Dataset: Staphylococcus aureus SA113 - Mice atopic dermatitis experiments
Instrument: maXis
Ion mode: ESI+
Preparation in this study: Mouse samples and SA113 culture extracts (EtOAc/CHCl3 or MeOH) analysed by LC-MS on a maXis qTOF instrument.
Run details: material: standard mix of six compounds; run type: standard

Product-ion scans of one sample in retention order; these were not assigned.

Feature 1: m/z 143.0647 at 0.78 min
# Abundant
143.066
# Less abundant
82.027,97.055,115.965,132.963,136.952

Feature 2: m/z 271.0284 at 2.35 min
# Abundant
156.011,271.028
# Less abundant
108.041
# Low abundance
92.051,99.043,103.993,116.024,117.048,157.017,158.001,185.064,207.020,209.073,209.093,210.947,211.130,215.081,231.017,248.876,249.038,251.126,253.173

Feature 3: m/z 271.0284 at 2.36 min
# Abundant
156.014,271.029
# Low abundance
92.051,94.060,97.069,108.041,115.073,116.022,156.204,157.012,177.965,181.046,187.064,198.077,212.085,245.103,251.015,253.254

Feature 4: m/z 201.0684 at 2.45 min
# Abundant
201.071
# Less abundant
113.058,158.968
# Low abundance
103.070,141.941,160.948,172.041,183.037,185.080

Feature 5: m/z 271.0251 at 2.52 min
# Abundant
156.012
# Less abundant
108.044
# Low abundance
92.050,109.046,127.078,157.014,157.972,159.106,166.210,177.972,193.087,197.087,207.137,211.204,227.083,230.220,247.228

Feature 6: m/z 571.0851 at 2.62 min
# Abundant
301.073
# Less abundant
293.009,302.072
# Low abundance
223.097,265.247,279.089,294.002,295.017,295.100,295.161,297.128,301.152,302.153,302.996,303.035,303.073,329.184,343.117,361.052,386.990,401.234,447.970

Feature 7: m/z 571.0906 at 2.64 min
# Abundant
301.072
# Less abundant
293.013,302.073
# Low abundance
227.023,252.128,279.094,280.103,283.122,291.151,292.982,293.081,294.018,294.215,295.017,295.121,303.068,308.152,311.972,326.141,326.985,344.995,375.117

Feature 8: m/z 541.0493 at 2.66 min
# Abundant
271.030
# Less abundant
156.010,272.033,273.026
# Low abundance
108.040,116.015,148.939,159.018,173.000,220.219,239.135,248.906,265.176,269.133,270.947,274.027,274.140,275.294,279.083,295.113,302.093,513.056

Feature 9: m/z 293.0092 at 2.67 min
# Abundant
293.010
# Less abundant
171.112,291.227
# Low abundance
165.088,206.169,279.095

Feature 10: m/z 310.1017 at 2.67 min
# Abundant
238.086,282.079
# Less abundant
117.092,210.050,239.089
# Low abundance
78.964,156.013,182.053,210.093,211.060,234.937,236.069,237.082,240.100,241.306,244.124,249.145,253.134,271.034,282.044

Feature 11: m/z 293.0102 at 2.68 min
# Abundant
293.012
# Low abundance
101.059,193.114,210.110,237.154,237.992,253.065,255.306,275.068

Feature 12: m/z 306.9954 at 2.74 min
# Abundant
155.108,158.074,165.090,175.101,239.073,241.072,249.109,249.181,267.089,288.130,305.242
# Less abundant
220.279

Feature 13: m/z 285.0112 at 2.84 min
# Abundant
156.012
# Less abundant
108.046
# Low abundance
89.059,92.030,92.050,101.975,110.052,123.043,130.015,157.015,158.006,173.010,191.953,194.092,200.040,200.164,243.048,248.876,250.998,260.146,282.772,283.081

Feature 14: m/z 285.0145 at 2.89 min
# Abundant
156.010
# Less abundant
108.044
# Low abundance
92.049,107.059,109.055,130.019,137.138,157.012,158.009,243.220

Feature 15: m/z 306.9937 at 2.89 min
# Abundant
113.095,151.092,175.137,215.937,244.171,265.105,280.058,289.073,305.105,305.139,305.255

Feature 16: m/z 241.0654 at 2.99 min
# Abundant
241.068
# Less abundant
163.112,181.080,185.160,211.153
# Low abundance
163.150,221.811

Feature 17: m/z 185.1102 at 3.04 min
# Abundant
107.087,115.966,144.994,148.961,161.004,161.972,163.108,166.122,179.953,181.927

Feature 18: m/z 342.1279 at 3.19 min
# Abundant
282.074,310.107,342.130
# Less abundant
210.054,235.044,239.089,253.178,294.983,311.114
# Low abundance
123.045,183.065,209.077,238.086,240.018,241.079,281.109,285.181,299.189,309.199,313.210,331.227,340.160

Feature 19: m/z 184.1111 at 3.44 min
# Abundant
161.100,184.115
# Less abundant
97.044,159.975
# Low abundance
95.091,96.022,109.061,114.955,115.957,137.095,139.112,142.961,143.088,143.958,161.970,162.101,163.106,165.090,179.986

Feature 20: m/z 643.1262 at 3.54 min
# Abundant
333.065
# Less abundant
334.061
# Low abundance
187.961,221.068,228.986,247.931,268.995,292.975,330.974,332.975,333.019,333.249,333.903,334.993,335.065,386.062,387.241,422.117,459.308,500.963,605.805,627.112

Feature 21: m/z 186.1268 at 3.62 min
# Abundant
163.118
# Less abundant
95.020,102.090,125.099,153.084,164.109
# Low abundance
79.014,99.094,111.119,127.074,139.112,145.093,146.077,150.859,162.007,163.080,165.824,169.065,169.073,181.122

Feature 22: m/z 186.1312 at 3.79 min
# Abundant
163.113,186.131
# Less abundant
145.108,170.057
# Low abundance
75.026,89.040,107.053,125.090,127.101,134.978,145.055,145.925,146.100,164.116,167.103,169.121,181.128,181.971

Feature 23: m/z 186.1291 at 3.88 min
# Abundant
163.114,186.130
# Less abundant
181.123
# Low abundance
98.976,99.061,107.045,109.066,126.968,127.080,127.093,127.903,127.966,128.090,132.973,145.102,146.025,164.095,164.116,165.102,181.088,182.130

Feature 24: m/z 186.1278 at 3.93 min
# Abundant
163.114,186.129
# Less abundant
145.105,164.119
# Low abundance
94.030,112.079,127.088,127.111,128.084,142.995,144.983,151.073,158.016,165.114,169.092,171.107,181.122

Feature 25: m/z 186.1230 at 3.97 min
# Abundant
163.114
# Less abundant
99.062,127.091,163.093,164.113,181.128
# Low abundance
103.058,104.059,109.050,111.045,121.068,123.122,135.085,143.085,145.104,146.108,157.086,161.100,165.118,167.101,169.006,169.078

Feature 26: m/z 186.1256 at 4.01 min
# Abundant
163.113
# Less abundant
121.101,127.092,145.105,150.006,151.109,167.114,181.122
# Low abundance
164.092,169.086,169.123

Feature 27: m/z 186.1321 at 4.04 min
# Abundant
163.115,186.132
# Less abundant
99.062,127.095,145.104
# Low abundance
139.072,164.985,167.001,181.126

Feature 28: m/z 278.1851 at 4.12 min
# Abundant
233.132
# Less abundant
91.054,105.068,117.069,178.075,191.083,203.087,205.099,218.108,234.136
# Low abundance
115.074,129.075,152.058,155.086,179.085,192.094,201.068,204.063,204.091,205.057,207.119,217.145

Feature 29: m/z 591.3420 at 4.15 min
# Abundant
278.189
# Less abundant
233.133,279.192
# Low abundance
191.084,205.096,234.135,280.197

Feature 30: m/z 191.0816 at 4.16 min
# Abundant
166.077,173.078,189.063

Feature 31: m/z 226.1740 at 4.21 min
# Abundant
93.073,95.087,97.067,109.068,113.056,114.094,121.104,127.078,139.074,139.117,147.191,163.153,167.103,170.073,180.174,190.956,191.194,197.047,198.181,207.175,209.155,222.969

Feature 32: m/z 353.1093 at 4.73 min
# Abundant
167.996,195.012,233.012,251.025,251.074,269.034
# Less abundant
132.100,149.023,165.088,177.006,177.053,186.012,207.009,223.047,235.004,240.989,242.078,245.083,263.081,297.058,325.091,351.186

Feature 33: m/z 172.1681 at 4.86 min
# Abundant
172.171
# Less abundant
153.096
# Low abundance
115.070,117.945,125.063,135.120,150.008

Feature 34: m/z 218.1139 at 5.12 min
# Abundant
218.117
# Low abundance
82.019,135.075,162.095,171.106,175.098,179.099,185.118,188.109,190.049,190.090,190.121,200.111,214.092

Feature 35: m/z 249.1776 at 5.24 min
# Abundant
109.092,115.075,163.107,176.890,192.078,209.114,224.935,225.113,233.072

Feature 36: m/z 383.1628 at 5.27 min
# Abundant
123.080,179.068,368.180,381.193,381.264,383.164
# Less abundant
137.061,138.062,165.052,221.090,251.135,253.102,275.892,299.162,313.199,321.165,326.302,329.196,338.224,359.211,360.257,381.227

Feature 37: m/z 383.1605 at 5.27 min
# Abundant
107.054,109.099,121.059,123.040,137.057,179.072,181.082,196.074,211.095,322.110
# Less abundant
151.071,164.061,193.087,215.046,255.126,256.952,280.211,283.117,287.109,301.136,313.084,313.206

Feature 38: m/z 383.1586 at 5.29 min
# Abundant
123.042,135.090,136.927,137.033,137.058,151.071,179.063,196.113,210.090,244.114,253.082,253.104,284.002,295.101,317.188,343.105,347.040,359.210,361.128
# Less abundant
255.121,309.134,313.187

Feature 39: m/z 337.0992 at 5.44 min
# Abundant
99.044,121.072,157.023,195.104,295.126,297.247,303.182,308.084,310.185,313.145,331.209,334.831,335.188
# Less abundant
329.793

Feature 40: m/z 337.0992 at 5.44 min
# Abundant
97.065,197.083,198.050,200.961,207.008,217.082,290.932,315.006,331.206,335.184
# Less abundant
200.160,229.069,270.118

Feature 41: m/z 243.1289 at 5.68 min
# Abundant
179.108,182.924,189.092,197.114,226.189
# Less abundant
147.933

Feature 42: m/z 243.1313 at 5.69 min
# Abundant
109.101,141.094,144.992,155.135,167.066,167.109,193.956,225.110,240.040
# Less abundant
226.166

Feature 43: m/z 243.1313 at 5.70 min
# Abundant
93.049,136.007,185.135,206.197,207.197,225.123,225.150,226.171

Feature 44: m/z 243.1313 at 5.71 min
# Abundant
243.134
# Low abundance
76.984,157.014,183.104,185.132,192.825,201.181,207.135,215.153,225.152,225.967,226.180

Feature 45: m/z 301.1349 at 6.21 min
# Abundant
301.139
# Low abundance
97.100,221.102,227.128,243.131,245.070,259.046,278.051,281.131

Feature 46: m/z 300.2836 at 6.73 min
# Abundant
99.085,179.176,198.082,236.172,239.128,255.182,282.275

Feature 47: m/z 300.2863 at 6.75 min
# Abundant
300.290
# Low abundance
179.065,201.123,203.019,239.119,265.188,265.240,275.265,283.252,284.255

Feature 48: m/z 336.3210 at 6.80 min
# Abundant
91.043,109.104,121.101,128.104,135.117,141.126,151.105,161.116,165.120,181.118,240.229,254.247,319.302
# Less abundant
107.081,137.097,175.139,221.905,224.214,256.256,301.283,308.907,331.269

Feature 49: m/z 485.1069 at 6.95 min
# Abundant
485.113
# Low abundance
102.054,115.070,123.942,223.055,225.067,226.067,243.108,248.982,249.163,256.018,269.003,301.058,301.092,327.138,355.055,359.235,371.098,374.103,395.180,465.082,483.001

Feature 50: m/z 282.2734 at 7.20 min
# Abundant
163.145,247.240,265.255
# Less abundant
97.106,100.075,109.089,111.081,125.117,135.115,141.107,149.130,152.054,164.912,170.155,177.166,184.172,189.968,191.180,224.186,225.077,240.268,248.236

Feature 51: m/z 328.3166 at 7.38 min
# Abundant
328.317
# Less abundant
197.082,309.100,311.298
# Low abundance
169.078,185.147,241.223,246.962,269.089,274.100,291.107,293.150,303.072,309.156,310.316,312.285,315.245,326.148,326.286

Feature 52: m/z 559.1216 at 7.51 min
# Abundant
559.128
# Low abundance
181.082,223.060,224.063,225.056,226.905,267.011,283.053,285.025,297.066,301.059,315.983,357.058,358.027,373.106,374.100,375.065,380.813,404.218,472.382,556.526,557.520

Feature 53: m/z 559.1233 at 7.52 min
# Abundant
115.073,189.103,217.145,223.062,268.999,269.144,282.056,288.013,298.097,299.070,300.065,301.061,303.080,344.035,357.075,371.106,372.109,373.097,374.106,375.102,447.128,473.309

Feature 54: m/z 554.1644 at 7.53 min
# Abundant
223.062,285.008,371.102
# Less abundant
225.037,249.000,266.999,297.079,299.066,355.069,356.062,359.025,372.102,373.091
# Low abundance
207.029,224.055,226.037,227.043,281.051,282.048,285.034,358.075,551.312

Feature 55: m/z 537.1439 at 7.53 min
# Abundant
223.065,225.049,285.009,299.058,355.068,371.101,372.105,373.099
# Less abundant
179.079,207.030,209.076,226.047,242.092,267.004,281.050,281.248,286.016,297.090,298.084,356.073,358.059,424.105

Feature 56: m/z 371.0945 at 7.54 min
# Abundant
123.040,285.007,355.075,356.069
# Less abundant
222.924,231.067,233.105,250.976,265.036,266.995,287.003,336.927,355.012,357.049
# Low abundance
239.094,268.965,282.936,287.794,303.014,358.073

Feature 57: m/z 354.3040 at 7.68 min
# Abundant
313.292,331.303
# Less abundant
103.056,114.075,117.075,332.304
# Low abundance
74.932,95.014,101.042,113.081,115.053,119.074,145.109,209.079,308.050,311.269,313.250,314.297,322.152,336.260,349.312,352.240

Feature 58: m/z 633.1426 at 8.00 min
# Abundant
633.145
# Less abundant
373.095
# Low abundance
107.968,133.013,190.105,225.064,226.066,227.060,267.013,278.817,288.184,302.047,355.067,357.021,371.091,375.082,398.998,429.094,432.106,447.108,559.135,586.332

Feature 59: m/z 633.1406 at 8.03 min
# Abundant
633.148
# Low abundance
223.057,225.061,287.010,297.083,299.067,307.135,355.076,357.067,357.097,358.077,371.108,372.099,373.100,374.099,375.104,376.107,390.100,448.109,448.138,449.105,450.115

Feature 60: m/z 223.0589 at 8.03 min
# Abundant
223.058
# Less abundant
153.961,191.002,198.979,200.978,207.027,208.030,221.114
